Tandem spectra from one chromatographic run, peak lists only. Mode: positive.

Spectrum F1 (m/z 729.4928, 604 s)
[
685.4355, int 1000;
686.4382, int 623;
687.4390, int 132;
729.4968, int 181
]

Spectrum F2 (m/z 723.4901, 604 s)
[
383.1400, int 41;
439.2053, int 94;
495.2650, int 128;
551.3288, int 90;
607.3962, int 101;
663.4543, int 241;
664.4577, int 110;
685.4356, int 1000;
686.4365, int 302
]

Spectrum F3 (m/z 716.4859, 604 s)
[
81.0317, int 61;
115.0752, int 84;
283.2655, int 151;
309.2846, int 164;
327.0769, int 58;
409.7595, int 60;
411.3264, int 56;
454.6533, int 60;
495.2701, int 129;
526.8443, int 56;
551.3289, int 142;
607.3934, int 64;
645.9402, int 56;
663.4489, int 82;
712.7108, int 64;
713.5154, int 155;
714.0228, int 167;
716.4890, int 1000
]

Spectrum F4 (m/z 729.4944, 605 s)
[
309.2776, int 48;
685.4348, int 1000;
686.4382, int 442;
687.4451, int 103;
729.4931, int 360
]

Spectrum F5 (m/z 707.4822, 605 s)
[
117.0898, int 37;
244.1634, int 33;
273.1888, int 39;
309.2764, int 65;
322.2081, int 44;
380.2436, int 36;
449.2308, int 38;
612.9167, int 43;
640.9261, int 34;
699.8217, int 39;
704.0076, int 39;
704.4911, int 56;
705.0018, int 75;
705.1626, int 77;
705.5112, int 65;
705.6937, int 34;
705.8153, int 49;
707.4817, int 1000
]

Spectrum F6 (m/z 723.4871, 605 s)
[
439.2031, int 52;
495.2674, int 72;
496.2687, int 43;
551.3251, int 86;
607.3851, int 68;
608.3937, int 46;
663.4528, int 193;
664.4596, int 66;
685.4349, int 1000;
686.4385, int 266
]

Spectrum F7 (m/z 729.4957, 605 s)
[
309.2767, int 74;
685.4365, int 1000;
686.4396, int 563;
687.4467, int 160;
725.8294, int 46;
726.1591, int 70;
727.0211, int 116;
727.5198, int 94;
729.4935, int 976
]

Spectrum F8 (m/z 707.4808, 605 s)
[
244.1651, int 34;
305.8823, int 22;
309.2796, int 92;
310.2754, int 31;
389.2594, int 22;
446.2851, int 21;
447.2870, int 33;
493.2618, int 23;
505.3340, int 47;
554.3661, int 27;
663.4467, int 19;
703.9803, int 25;
704.5067, int 28;
704.8270, int 22;
705.0098, int 30;
705.0809, int 23;
705.5055, int 66;
707.4824, int 1000
]

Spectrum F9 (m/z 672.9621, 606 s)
[
89.0584, int 31;
121.1044, int 57;
123.0364, int 35;
183.0504, int 42;
209.0850, int 31;
217.0972, int 29;
283.2284, int 30;
283.2601, int 69;
482.9842, int 31;
547.8701, int 50;
652.0850, int 38;
661.7825, int 30;
669.3560, int 30;
669.9749, int 38;
670.9352, int 30;
670.9911, int 31;
671.4474, int 107;
672.9594, int 1000
]

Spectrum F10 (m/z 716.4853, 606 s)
[
139.0700, int 32;
276.8438, int 37;
283.2644, int 88;
309.2786, int 217;
310.2840, int 39;
330.2039, int 33;
387.2309, int 35;
446.2763, int 45;
467.3126, int 33;
663.4559, int 39;
685.4699, int 69;
686.4701, int 47;
705.9975, int 52;
706.9735, int 39;
714.0135, int 55;
714.4775, int 40;
714.5758, int 33;
716.4851, int 1000
]

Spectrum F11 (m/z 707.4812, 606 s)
[
265.2523, int 15;
267.1725, int 16;
273.1863, int 36;
286.8578, int 15;
309.2772, int 51;
310.2801, int 16;
445.2894, int 21;
488.3264, int 14;
505.3278, int 14;
643.0471, int 13;
699.5020, int 17;
704.0039, int 25;
704.4865, int 28;
704.8199, int 17;
705.0043, int 64;
705.1104, int 16;
705.5051, int 38;
707.4814, int 1000
]

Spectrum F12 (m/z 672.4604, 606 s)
[
97.1017, int 27;
101.0683, int 29;
117.0950, int 33;
123.1007, int 27;
153.1287, int 27;
184.9892, int 27;
235.0198, int 30;
251.1295, int 27;
284.2739, int 29;
309.2729, int 69;
368.9939, int 38;
433.0273, int 28;
542.3521, int 28;
669.4329, int 38;
669.9823, int 63;
670.7075, int 28;
670.9599, int 33;
672.4558, int 1000
]

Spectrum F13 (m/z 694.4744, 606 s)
[
117.0897, int 60;
137.1049, int 57;
175.1293, int 49;
215.1445, int 109;
233.1750, int 41;
244.1909, int 50;
267.1045, int 34;
283.2656, int 65;
301.1523, int 34;
309.2784, int 116;
310.2830, int 50;
389.2479, int 55;
505.3493, int 36;
691.9995, int 76;
692.2219, int 37;
692.4991, int 77;
692.9606, int 39;
694.4733, int 1000
]

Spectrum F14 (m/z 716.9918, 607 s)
[
247.8353, int 59;
273.1721, int 56;
302.1978, int 48;
309.2781, int 193;
310.2932, int 66;
331.2291, int 70;
387.2360, int 94;
467.3115, int 50;
529.8098, int 46;
554.8918, int 48;
685.4626, int 104;
713.5955, int 50;
714.0200, int 48;
714.4500, int 48;
714.8426, int 73;
715.3427, int 78;
715.4819, int 396;
716.9868, int 1000
]

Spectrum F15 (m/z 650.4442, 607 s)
[
97.0665, int 48;
115.0726, int 72;
115.9652, int 76;
189.1661, int 78;
215.0308, int 48;
235.1295, int 48;
309.2868, int 81;
455.0669, int 50;
473.4257, int 50;
580.3629, int 65;
581.3154, int 57;
623.4612, int 74;
646.9435, int 83;
647.4723, int 74;
648.1902, int 72;
648.4478, int 126;
648.6702, int 57;
650.4430, int 1000
]

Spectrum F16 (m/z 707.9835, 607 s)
[
309.2801, int 66;
705.0044, int 95;
705.4999, int 120;
706.0202, int 39;
706.1501, int 748;
707.9830, int 1000
]

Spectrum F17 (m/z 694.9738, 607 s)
[
108.0861, int 47;
157.1197, int 56;
175.1376, int 70;
215.1523, int 52;
244.1663, int 65;
247.8254, int 89;
283.2639, int 50;
309.2799, int 257;
313.2044, int 59;
429.2909, int 66;
437.2934, int 65;
441.3652, int 47;
462.2786, int 50;
487.3326, int 73;
554.3748, int 91;
692.4810, int 78;
692.9518, int 62;
694.9741, int 1000
]

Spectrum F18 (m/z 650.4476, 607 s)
[
219.1449, int 46;
282.2672, int 40;
299.1427, int 31;
309.2780, int 40;
310.2738, int 37;
357.0383, int 31;
393.2936, int 37;
416.2762, int 34;
516.3882, int 39;
554.5710, int 41;
568.2181, int 32;
647.3498, int 51;
647.4586, int 61;
647.7664, int 32;
647.9550, int 44;
648.4377, int 40;
648.9091, int 36;
650.4492, int 1000
]

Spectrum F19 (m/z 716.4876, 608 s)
[
115.9608, int 37;
178.1616, int 41;
243.1585, int 57;
244.1685, int 62;
309.2772, int 162;
310.2783, int 39;
379.7368, int 50;
554.3667, int 43;
685.4709, int 150;
685.9865, int 59;
686.4661, int 79;
705.4948, int 38;
712.9834, int 60;
713.4639, int 68;
714.0131, int 53;
714.1500, int 41;
714.5113, int 106;
716.4871, int 1000
]

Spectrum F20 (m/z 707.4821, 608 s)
[
186.1286, int 11;
215.1379, int 10;
233.1791, int 17;
258.1643, int 11;
283.2610, int 16;
305.8644, int 22;
309.2773, int 59;
310.2803, int 26;
672.4565, int 18;
696.4840, int 12;
703.9854, int 16;
704.5050, int 10;
705.0018, int 59;
705.1736, int 10;
705.4984, int 54;
705.8187, int 13;
707.4818, int 1000
]

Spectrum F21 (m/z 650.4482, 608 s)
[
123.0434, int 43;
149.0548, int 39;
183.0610, int 44;
191.1782, int 39;
249.0770, int 56;
309.2918, int 65;
334.9849, int 58;
390.1896, int 44;
391.0272, int 44;
478.9824, int 55;
551.5059, int 43;
590.8692, int 55;
594.8329, int 43;
647.4480, int 49;
647.9395, int 44;
648.3861, int 43;
648.4693, int 164;
650.4498, int 1000
]

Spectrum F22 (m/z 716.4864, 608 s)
[
81.0319, int 55;
186.1241, int 71;
243.1572, int 69;
284.2793, int 63;
309.2814, int 118;
310.2894, int 48;
364.2488, int 81;
685.4679, int 67;
685.9720, int 52;
686.4553, int 44;
710.0383, int 49;
713.9617, int 48;
713.9971, int 78;
714.4615, int 91;
714.5198, int 90;
714.5819, int 50;
714.9564, int 75;
716.4868, int 1000
]

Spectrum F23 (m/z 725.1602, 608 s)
[
186.1375, int 123;
215.1470, int 149;
283.2596, int 126;
307.2626, int 152;
309.2793, int 550;
446.2846, int 132;
654.5179, int 172;
663.4409, int 225;
664.4766, int 205;
669.4099, int 137;
669.4493, int 196;
685.4369, int 795;
686.4386, int 670;
721.9722, int 132;
722.5114, int 249;
723.1591, int 164;
723.4990, int 213;
725.1624, int 1000
]

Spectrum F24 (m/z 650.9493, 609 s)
[
117.0934, int 66;
203.0894, int 84;
264.2681, int 103;
266.2569, int 75;
284.2670, int 66;
305.1763, int 66;
309.2796, int 222;
312.9915, int 100;
351.1447, int 88;
377.2946, int 78;
479.2473, int 72;
483.2222, int 66;
639.4133, int 112;
639.5370, int 109;
647.3781, int 66;
647.4203, int 150;
647.9437, int 119;
650.9462, int 1000
]

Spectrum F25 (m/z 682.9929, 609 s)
[
115.9797, int 113;
181.9461, int 126;
253.1139, int 122;
277.1699, int 118;
309.2844, int 1000;
310.2792, int 168;
345.1478, int 109;
401.2738, int 198;
457.1712, int 113;
548.2534, int 109;
580.3624, int 122;
649.2851, int 113;
680.4813, int 269;
680.5571, int 151;
680.9394, int 231;
681.2186, int 189;
681.4805, int 496;
682.9996, int 399
]

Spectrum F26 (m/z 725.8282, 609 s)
[
89.0583, int 83;
309.2771, int 480;
310.2743, int 93;
314.1517, int 79;
496.3326, int 119;
663.4429, int 89;
685.4379, int 393;
686.4332, int 213;
694.9772, int 95;
719.0161, int 79;
720.0026, int 73;
721.6339, int 79;
722.4857, int 99;
722.7052, int 105;
723.4963, int 542;
723.9930, int 174;
724.2479, int 97;
725.8309, int 1000
]

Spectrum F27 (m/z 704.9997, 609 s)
[
215.1583, int 220;
272.1752, int 186;
309.2787, int 1000;
310.2791, int 446;
376.2719, int 215;
409.2718, int 192;
663.2709, int 203;
672.4569, int 316;
672.9510, int 288;
673.4693, int 311;
697.4829, int 260;
701.1474, int 249;
701.4479, int 203;
701.4879, int 254;
702.1459, int 305;
702.5395, int 271;
703.4742, int 655;
704.9921, int 503
]

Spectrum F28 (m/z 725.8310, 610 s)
[
305.8711, int 45;
309.2803, int 203;
527.7897, int 43;
663.4587, int 59;
685.4329, int 253;
686.4514, int 172;
694.4604, int 55;
694.9855, int 78;
720.7063, int 80;
723.4890, int 170;
723.5449, int 91;
723.8214, int 67;
723.9964, int 268;
724.1844, int 83;
724.2331, int 88;
725.8312, int 1000
]

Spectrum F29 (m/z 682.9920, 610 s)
[
177.0899, int 188;
309.2781, int 1000;
310.2750, int 200;
409.2571, int 188;
463.2716, int 181;
495.2672, int 312;
553.3712, int 188;
623.8840, int 194;
650.4545, int 325;
651.4666, int 200;
663.4595, int 350;
674.4691, int 238;
679.3427, int 256;
679.4557, int 188;
679.9547, int 262;
680.4857, int 269;
680.9663, int 419;
681.4686, int 438
]

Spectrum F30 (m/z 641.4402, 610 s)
[
99.0459, int 107;
132.0437, int 134;
222.1147, int 107;
238.9281, int 149;
248.1612, int 126;
283.2502, int 126;
284.2524, int 126;
295.1614, int 107;
309.2792, int 137;
438.2484, int 126;
583.9017, int 118;
621.6011, int 115;
637.9455, int 111;
638.3904, int 149;
638.4290, int 103;
638.9534, int 153;
639.3898, int 111;
641.4429, int 1000
]

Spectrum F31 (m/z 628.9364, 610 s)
[
123.0477, int 164;
166.0582, int 132;
177.1000, int 264;
181.0755, int 126;
267.1540, int 126;
319.0795, int 151;
329.1577, int 132;
337.1061, int 170;
371.1093, int 164;
381.8982, int 170;
435.2219, int 145;
549.2293, int 138;
581.0427, int 208;
598.8885, int 201;
625.3118, int 138;
626.3882, int 170;
627.3938, int 208;
628.9420, int 1000
]

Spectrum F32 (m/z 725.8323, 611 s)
[
117.0868, int 46;
265.2509, int 55;
301.1966, int 47;
309.2789, int 187;
310.2764, int 57;
357.8926, int 49;
446.2734, int 45;
670.4766, int 46;
685.4342, int 206;
686.4428, int 95;
718.5014, int 68;
722.4882, int 66;
723.1745, int 59;
723.4960, int 141;
723.8495, int 63;
723.9938, int 142;
724.2372, int 56;
725.8308, int 1000
]

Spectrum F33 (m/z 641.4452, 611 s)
[
228.1296, int 60;
233.0791, int 81;
252.1200, int 68;
297.0086, int 89;
310.3204, int 157;
322.7900, int 81;
364.3317, int 84;
380.1829, int 70;
380.2093, int 65;
431.7809, int 73;
439.2254, int 62;
452.9986, int 62;
577.3742, int 60;
583.0603, int 84;
600.0188, int 62;
638.4519, int 98;
639.3337, int 65;
641.4518, int 1000
]

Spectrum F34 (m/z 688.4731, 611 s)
[
685.4662, int 1000;
685.9708, int 873;
686.4703, int 413;
688.4724, int 124
]

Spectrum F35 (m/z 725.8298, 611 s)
[
175.1359, int 43;
215.1492, int 47;
247.8301, int 100;
309.2745, int 86;
325.2233, int 47;
666.8059, int 37;
685.4368, int 162;
686.4443, int 46;
695.4965, int 41;
699.4685, int 39;
718.5114, int 46;
723.4943, int 94;
723.8340, int 66;
724.0200, int 37;
724.1099, int 41;
724.1937, int 58;
724.2446, int 77;
725.8309, int 1000
]

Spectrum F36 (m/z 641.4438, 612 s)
[
129.9908, int 45;
135.0010, int 37;
173.0778, int 39;
205.0409, int 41;
217.1049, int 42;
234.0791, int 48;
262.8548, int 50;
409.2717, int 39;
468.3102, int 42;
630.3812, int 53;
637.4710, int 47;
637.9438, int 66;
637.9760, int 42;
638.4562, int 42;
638.9662, int 42;
639.2965, int 37;
639.4212, int 37;
641.4407, int 1000
]

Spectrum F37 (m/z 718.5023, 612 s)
[
115.0744, int 157;
117.0871, int 138;
157.1034, int 159;
247.8336, int 161;
249.2168, int 94;
305.8784, int 116;
309.2797, int 156;
584.3965, int 110;
685.9614, int 173;
714.9869, int 104;
715.4800, int 441;
715.8133, int 400;
715.9736, int 122;
716.1456, int 285;
716.4805, int 1000;
716.8186, int 154;
716.9859, int 538;
718.4980, int 108
]

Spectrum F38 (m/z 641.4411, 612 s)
[
263.2589, int 34;
309.1623, int 25;
309.2785, int 37;
318.0303, int 32;
383.0374, int 27;
415.1294, int 32;
431.2029, int 34;
556.3656, int 28;
624.4240, int 29;
637.4553, int 35;
637.9771, int 75;
638.0607, int 32;
638.2902, int 32;
638.4297, int 78;
638.9616, int 111;
639.3354, int 36;
639.4612, int 45;
641.4420, int 1000
]

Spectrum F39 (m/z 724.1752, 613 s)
[
117.0896, int 716;
175.1387, int 421;
233.1729, int 558;
235.1816, int 389;
267.1768, int 358;
273.1892, int 368;
331.2282, int 474;
447.2982, int 389;
505.3295, int 505;
663.4571, int 621;
671.8288, int 400;
676.8565, int 379;
685.4358, int 1000;
686.4363, int 842;
720.3672, int 389;
721.4746, int 589;
722.5139, int 694;
724.1755, int 726
]

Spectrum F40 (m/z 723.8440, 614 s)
[
216.1187, int 322;
244.1638, int 1000;
256.1612, int 313;
309.2272, int 348;
313.1977, int 348;
409.2653, int 339;
487.3305, int 357;
551.3551, int 322;
621.4216, int 513;
635.0513, int 322;
685.4357, int 722;
719.8295, int 322;
720.5020, int 452;
721.0092, int 426;
721.2336, int 635;
721.3525, int 409;
721.4672, int 365;
721.5093, int 730
]

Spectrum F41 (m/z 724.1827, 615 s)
[
117.0898, int 389;
186.1245, int 778;
267.1801, int 368;
306.2062, int 333;
309.2794, int 375;
325.2198, int 521;
331.2147, int 333;
364.2513, int 569;
438.2903, int 368;
447.2988, int 521;
583.3885, int 375;
642.9418, int 347;
685.4433, int 979;
686.4547, int 528;
721.5082, int 403;
722.1526, int 340;
722.4869, int 396;
724.1817, int 1000
]

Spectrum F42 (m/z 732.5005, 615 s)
[
189.0001, int 52;
239.9221, int 45;
254.1733, int 51;
269.1428, int 44;
380.7558, int 51;
387.2361, int 45;
529.3324, int 46;
604.3692, int 51;
715.4142, int 52;
724.7144, int 56;
729.4940, int 1000;
729.7396, int 64;
730.0012, int 773;
730.1754, int 86;
730.3284, int 70;
730.4971, int 548;
730.8278, int 92;
732.5019, int 343
]

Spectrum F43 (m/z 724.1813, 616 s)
[
133.0677, int 245;
137.1020, int 259;
215.1455, int 279;
233.1665, int 347;
234.1699, int 252;
244.1647, int 367;
387.2339, int 252;
409.2657, int 279;
467.3115, int 354;
685.4323, int 1000;
712.9733, int 265;
719.1669, int 299;
720.8262, int 483;
720.9736, int 374;
721.4805, int 354;
722.3957, int 449;
722.5242, int 252;
724.1781, int 252
]

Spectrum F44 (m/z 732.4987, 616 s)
[
115.0721, int 75;
175.1320, int 72;
181.0759, int 82;
207.0204, int 85;
277.1757, int 85;
305.8715, int 75;
377.2331, int 90;
456.3356, int 100;
664.4612, int 85;
681.3865, int 117;
728.9766, int 177;
729.4916, int 1000;
729.9952, int 975;
730.0515, int 140;
730.4962, int 778;
730.8041, int 95;
730.9968, int 262;
732.5069, int 893
]

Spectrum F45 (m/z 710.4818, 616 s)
[
81.0308, int 57;
117.0880, int 70;
195.1463, int 47;
267.1623, int 46;
309.2811, int 88;
357.9056, int 42;
366.0963, int 45;
582.3751, int 47;
706.8262, int 110;
707.4808, int 1000;
707.9861, int 963;
708.1637, int 46;
708.4830, int 574;
710.4907, int 389
]

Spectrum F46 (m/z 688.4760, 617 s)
[
309.2815, int 75;
685.4662, int 865;
685.9721, int 1000;
686.4609, int 350;
686.9701, int 147;
688.4750, int 185
]

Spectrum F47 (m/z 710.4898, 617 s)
[
166.1237, int 62;
185.1160, int 62;
186.1260, int 106;
247.2439, int 62;
302.7155, int 54;
320.1387, int 54;
322.2115, int 65;
331.2154, int 64;
448.1988, int 64;
569.3680, int 65;
706.9368, int 62;
707.0047, int 54;
707.4837, int 896;
707.9839, int 1000;
708.4786, int 515;
708.7064, int 54;
708.9865, int 287;
710.4977, int 304
]

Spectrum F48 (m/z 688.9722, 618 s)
[
192.0662, int 51;
194.9440, int 56;
300.9024, int 45;
306.0431, int 47;
449.7556, int 53;
619.8083, int 48;
646.3873, int 57;
674.6041, int 47;
685.1608, int 79;
685.4651, int 1000;
685.9687, int 885;
686.1576, int 64;
686.4685, int 494;
686.9764, int 186;
687.0785, int 60;
687.1539, int 68;
687.4695, int 234;
688.9756, int 211
]

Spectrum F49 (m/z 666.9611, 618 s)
[
109.1051, int 42;
165.1065, int 44;
172.0723, int 42;
217.1040, int 42;
238.1707, int 68;
298.1807, int 52;
476.2279, int 46;
477.2987, int 46;
495.2804, int 44;
531.3917, int 50;
629.0892, int 48;
642.1638, int 52;
663.4542, int 650;
663.9579, int 1000;
664.4538, int 641;
664.9464, int 122;
665.4072, int 68;
666.9661, int 297
]

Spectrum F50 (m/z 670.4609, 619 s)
[
99.0387, int 127;
101.0677, int 165;
111.0836, int 127;
137.0693, int 165;
138.0722, int 174;
217.1004, int 153;
309.1290, int 144;
354.9840, int 199;
435.2744, int 165;
634.4409, int 153;
667.1088, int 326;
667.3024, int 242;
667.4642, int 136;
667.7888, int 140;
668.4450, int 203;
668.4847, int 178;
668.7021, int 161;
670.4604, int 1000
]

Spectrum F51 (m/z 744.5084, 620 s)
[
159.1076, int 121;
185.1145, int 124;
195.8038, int 110;
299.1536, int 135;
305.8713, int 110;
396.9178, int 145;
467.3000, int 113;
474.3311, int 106;
532.0323, int 131;
642.4350, int 167;
663.4706, int 199;
725.4982, int 433;
725.8310, int 252;
726.1631, int 131;
742.5034, int 312;
742.8473, int 224;
743.0021, int 224;
744.5043, int 1000
]

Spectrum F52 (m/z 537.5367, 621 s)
[
105.0696, int 76;
253.1049, int 66;
276.9981, int 76;
281.2981, int 216;
282.2787, int 1000;
283.1611, int 89;
283.2801, int 221;
284.2842, int 69;
293.1428, int 69;
299.3034, int 254;
300.3089, int 137;
333.2057, int 61;
367.1875, int 117;
452.9686, int 71;
503.8546, int 69;
504.8618, int 66;
535.5534, int 81;
537.5400, int 695
]

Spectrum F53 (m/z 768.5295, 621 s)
[
273.1968, int 320;
311.1639, int 231;
331.1935, int 272;
410.2729, int 211;
487.3248, int 231;
518.3425, int 252;
565.3807, int 218;
615.0442, int 225;
735.9233, int 218;
764.4951, int 272;
764.9915, int 401;
765.2469, int 245;
765.4780, int 265;
765.5317, int 211;
765.6227, int 245;
765.8168, int 313;
766.5404, int 388;
768.5251, int 1000
]

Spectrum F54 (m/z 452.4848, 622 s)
[
123.0412, int 89;
171.9762, int 86;
176.9879, int 64;
211.0844, int 99;
249.1192, int 70;
259.0981, int 64;
297.2006, int 57;
331.1812, int 57;
371.0634, int 61;
392.2493, int 67;
393.0453, int 54;
407.9937, int 64;
411.2686, int 64;
435.3311, int 61;
450.2013, int 57;
452.4856, int 1000
]

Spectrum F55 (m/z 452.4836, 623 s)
[
123.0456, int 94;
124.0860, int 58;
140.9014, int 101;
169.0963, int 88;
195.0954, int 55;
197.0273, int 79;
200.2001, int 82;
216.9269, int 58;
225.1077, int 125;
324.1716, int 67;
336.2402, int 61;
384.1617, int 61;
387.9946, int 79;
417.3110, int 125;
430.9440, int 61;
433.2283, int 73;
450.2175, int 85;
452.4825, int 1000
]

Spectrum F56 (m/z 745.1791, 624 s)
[
166.1261, int 79;
175.1356, int 142;
186.1199, int 139;
214.1422, int 99;
302.2022, int 66;
344.2281, int 83;
496.3290, int 90;
525.3505, int 68;
725.4977, int 176;
726.1685, int 71;
742.2379, int 79;
742.4995, int 161;
742.8441, int 112;
743.0220, int 134;
743.0874, int 69;
743.1776, int 85;
743.5060, int 264;
745.1750, int 1000
]

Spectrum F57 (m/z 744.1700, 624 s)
[
267.8503, int 144;
302.7169, int 157;
309.2756, int 162;
315.1714, int 166;
325.2066, int 192;
337.1118, int 148;
360.2515, int 183;
398.2850, int 153;
428.3233, int 140;
448.5440, int 210;
551.7286, int 157;
619.4202, int 236;
641.9591, int 227;
725.5008, int 192;
741.2621, int 227;
741.8456, int 170;
742.5155, int 284;
744.1666, int 1000
]

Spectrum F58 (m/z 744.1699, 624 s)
[
186.1216, int 170;
225.1520, int 162;
233.1706, int 166;
281.1866, int 142;
397.1695, int 158;
401.2194, int 154;
496.3337, int 158;
680.6065, int 158;
720.1627, int 154;
722.9211, int 202;
725.4968, int 223;
725.8282, int 166;
728.4925, int 150;
729.0017, int 206;
740.4785, int 154;
742.0303, int 210;
742.5235, int 158;
744.1688, int 1000
]

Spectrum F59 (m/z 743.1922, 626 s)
[
171.0177, int 565;
186.1192, int 565;
206.1358, int 710;
215.1427, int 581;
244.1582, int 516;
268.1979, int 710;
325.1593, int 516;
342.9901, int 532;
349.2212, int 516;
510.9738, int 629;
543.3923, int 516;
623.4260, int 516;
679.0341, int 516;
739.2503, int 1000;
739.4839, int 807;
740.0435, int 532;
741.4363, int 549;
743.1883, int 774
]

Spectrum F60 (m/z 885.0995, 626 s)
[
295.1550, int 146;
438.7984, int 167;
566.2891, int 157;
744.8622, int 192;
753.3759, int 197;
782.6146, int 167;
797.5632, int 207;
801.0753, int 192;
850.5368, int 162;
881.0977, int 364;
881.6307, int 152;
881.9637, int 157;
882.0333, int 202;
882.1492, int 192;
882.6169, int 429;
882.8840, int 162;
883.5894, int 369;
885.0997, int 1000
]
